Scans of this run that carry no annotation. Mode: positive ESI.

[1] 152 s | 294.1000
160.0740	100
161.0495	74
132.1068	16
248.1086	11
133.1068	10
247.0963	6

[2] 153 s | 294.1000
160.0643	100
161.0509	59
132.0892	19
248.1421	9
133.0934	8
247.1107	6

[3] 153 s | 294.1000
160.1081	100
161.0748	89
132.1226	18
248.1595	13
133.0947	12
247.1599	6

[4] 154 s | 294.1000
160.1012	100
161.0573	73
132.1113	17
248.1396	11
133.1219	10
247.1823	7

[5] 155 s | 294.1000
160.0560	100
161.0396	65
132.0767	17
248.1141	11
133.0719	9
247.1054	8

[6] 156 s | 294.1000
160.0828	100
161.0596	52
132.0858	18
247.1283	8
248.1272	8
133.0568	6

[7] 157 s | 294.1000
160.0914	100
161.0967	75
132.1286	20
248.1667	10
133.1161	10
247.1602	6

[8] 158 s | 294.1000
160.0345	100
161.0515	61
132.0772	18
248.1188	10
133.1459	8
247.1133	7

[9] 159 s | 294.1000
160.0620	100
161.0606	77
132.0882	17
248.0970	12
133.0845	11
247.1089	6

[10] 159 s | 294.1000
160.0630	100
161.0380	53
132.0912	18
248.1235	9
133.0832	8
247.1345	7

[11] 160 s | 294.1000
160.1031	100
161.0944	68
132.1143	17
248.1786	10
133.1382	9
247.1688	6

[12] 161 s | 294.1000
160.0588	100
161.0492	87
132.0942	17
248.1087	14
133.0879	11
247.1569	6

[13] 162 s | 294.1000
160.0750	100
161.0739	73
132.0953	17
248.1355	13
133.1089	10
247.1559	6

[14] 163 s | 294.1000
160.0621	100
161.0782	72
132.0842	18
248.1472	11
133.0971	10
247.1785	6

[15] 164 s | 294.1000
160.0620	100
161.0471	79
132.0913	17
248.1072	12
133.0984	10
247.1301	6

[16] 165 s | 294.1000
160.0872	100
161.0679	74
132.0949	16
248.1290	11
133.1104	10
247.1646	6

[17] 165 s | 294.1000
160.0886	100
161.0747	72
132.0850	18
248.1701	10
133.0908	8
247.1389	7

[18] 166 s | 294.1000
160.0702	100
161.0527	77
132.1101	20
248.1274	12
133.0931	9
247.1438	6

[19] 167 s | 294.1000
160.0700	100
161.0667	71
132.1133	19
248.1485	12
133.1278	10
247.1453	6

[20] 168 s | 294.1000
160.0769	100
161.0765	73
132.1152	19
248.1715	12
133.1028	10
247.1341	7

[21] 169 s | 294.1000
160.0915	100
161.0768	76
132.0947	18
248.1684	11
133.0945	9
247.1814	6

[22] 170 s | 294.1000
160.0696	100
161.0521	54
132.0797	17
248.1309	8
247.1152	7
133.0842	7

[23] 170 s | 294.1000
160.0513	100
161.0684	58
132.0791	17
133.1132	9
248.1543	8
247.1778	6

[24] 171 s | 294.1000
160.1074	100
161.0754	55
132.1270	17
248.1187	8
247.1852	7
133.1269	7

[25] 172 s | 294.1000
160.0799	100
161.0744	73
132.0980	19
248.1559	13
133.0871	9
247.1558	6

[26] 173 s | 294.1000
160.0773	100
161.0529	58
132.0934	15
248.1571	10
133.0847	8
247.1245	8

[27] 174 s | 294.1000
160.1237	100
161.0547	78
132.1057	18
248.1327	11
133.1242	10
247.1606	7

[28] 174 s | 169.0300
141.0197	100
152.0238	31
127.0916	15
126.0725	9
151.0612	7

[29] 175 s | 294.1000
160.1066	100
161.0643	60
132.1273	17
248.1313	9
133.0809	8
247.1173	7

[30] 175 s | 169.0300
141.0179	100
152.0428	37
127.0693	19
126.0250	10
151.0846	5
142.0984	5

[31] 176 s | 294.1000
160.0442	100
161.0596	79
132.0807	17
248.1298	13
133.0976	10
247.1159	6

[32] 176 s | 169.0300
141.0447	100
152.0107	36
127.0877	18
126.1330	9
151.0674	6

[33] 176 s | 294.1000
160.0743	100
161.0497	63
132.0887	18
248.1307	10
133.0826	7
247.1799	6

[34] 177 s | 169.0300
141.0398	100
151.9968	32
127.0379	14
151.0393	6
126.0180	5

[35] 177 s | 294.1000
160.1224	100
161.0782	74
132.1190	17
248.1617	12
133.1099	9
247.1504	6

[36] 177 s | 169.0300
141.0253	100
152.0119	35
127.0761	14
150.9974	6

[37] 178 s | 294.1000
160.1061	100
161.0747	75
132.1189	19
133.0937	11
248.1566	10
247.2010	6

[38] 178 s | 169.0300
141.0407	100
152.0182	33
127.0516	12
126.0659	7
151.0482	6

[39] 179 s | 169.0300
141.0912	100
152.0436	38
127.0798	13
126.0915	10
142.0273	5

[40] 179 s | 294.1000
160.0850	100
161.0712	71
132.1097	17
248.1125	11
133.0774	8
247.1397	7

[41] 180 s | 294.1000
160.0892	100
161.0579	72
132.0912	18
248.1587	12
133.1108	9
247.1097	6

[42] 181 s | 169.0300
141.0529	100
152.0206	29
127.1050	12
126.0634	8
151.1231	5
142.0984	4

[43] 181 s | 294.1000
160.0617	100
161.0482	78
132.0848	18
248.0986	12
133.0782	10
247.1118	6

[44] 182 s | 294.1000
160.0526	100
161.0423	47
132.0827	17
248.1162	8
247.1234	8
133.0740	6

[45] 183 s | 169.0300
141.0823	100
152.0290	28
127.0805	12
126.1062	8
151.1632	6

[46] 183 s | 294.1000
160.0783	100
161.0576	75
132.1005	18
248.1703	12
133.0925	10
247.1078	6

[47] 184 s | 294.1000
160.0769	100
161.0439	75
132.1024	19
248.1451	12
133.0839	10
247.1264	7

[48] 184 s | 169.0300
141.0321	100
152.0122	32
127.0442	11
126.0791	7
151.0243	5

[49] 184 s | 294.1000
160.0620	100
161.0587	60
132.0937	17
248.1566	9
133.0922	8
247.1402	6

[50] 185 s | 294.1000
160.1109	100
161.0681	76
132.0980	18
248.1605	12
133.0904	10
247.1632	7

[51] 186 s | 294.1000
160.1142	100
161.0989	56
132.1065	17
248.1628	9
133.0967	7
247.1278	7

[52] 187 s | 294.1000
160.0482	100
161.0368	61
132.0919	18
248.1342	10
133.0912	9
247.1031	6

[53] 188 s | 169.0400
141.0347	100
152.0322	39
127.0635	10
126.0887	8
142.0909	5

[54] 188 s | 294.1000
160.0734	100
161.0591	78
132.1013	19
248.1469	12
133.1162	12
247.1459	7

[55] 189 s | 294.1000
160.1035	100
161.0659	76
132.0859	18
248.1430	11
133.1183	10
247.1592	7

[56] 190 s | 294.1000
160.0836	100
161.0531	43
132.1177	18
248.1816	7
247.1419	7
133.1071	6

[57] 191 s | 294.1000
160.0703	100
161.0421	56
132.0600	17
248.1240	8
247.1411	8
133.0648	6

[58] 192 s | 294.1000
160.0355	100
161.0335	67
132.0816	17
248.1135	9
133.0898	9
247.1140	6

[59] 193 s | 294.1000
160.0746	100
161.0644	69
132.1291	19
248.1416	9
133.1209	8
247.1535	8

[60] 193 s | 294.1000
160.0625	100
161.0441	75
132.0831	19
248.1059	11
133.0822	10
247.1299	7

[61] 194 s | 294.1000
160.0605	100
161.0328	46
132.0821	17
247.1171	7
248.1385	7
133.0715	6

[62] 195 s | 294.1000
160.0607	100
161.0652	48
132.0882	18
248.1552	9
247.1323	8
133.1010	6

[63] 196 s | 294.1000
160.0740	100
161.0656	75
132.0798	17
248.1422	10
133.0984	10
247.1669	6

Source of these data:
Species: Homo sapiens
Mass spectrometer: LTQ Orbitrap Velos (Thermo Scientific)
Material: maternal plasma
Project: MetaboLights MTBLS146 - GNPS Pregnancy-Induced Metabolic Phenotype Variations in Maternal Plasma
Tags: Homo sapiens
MassIVE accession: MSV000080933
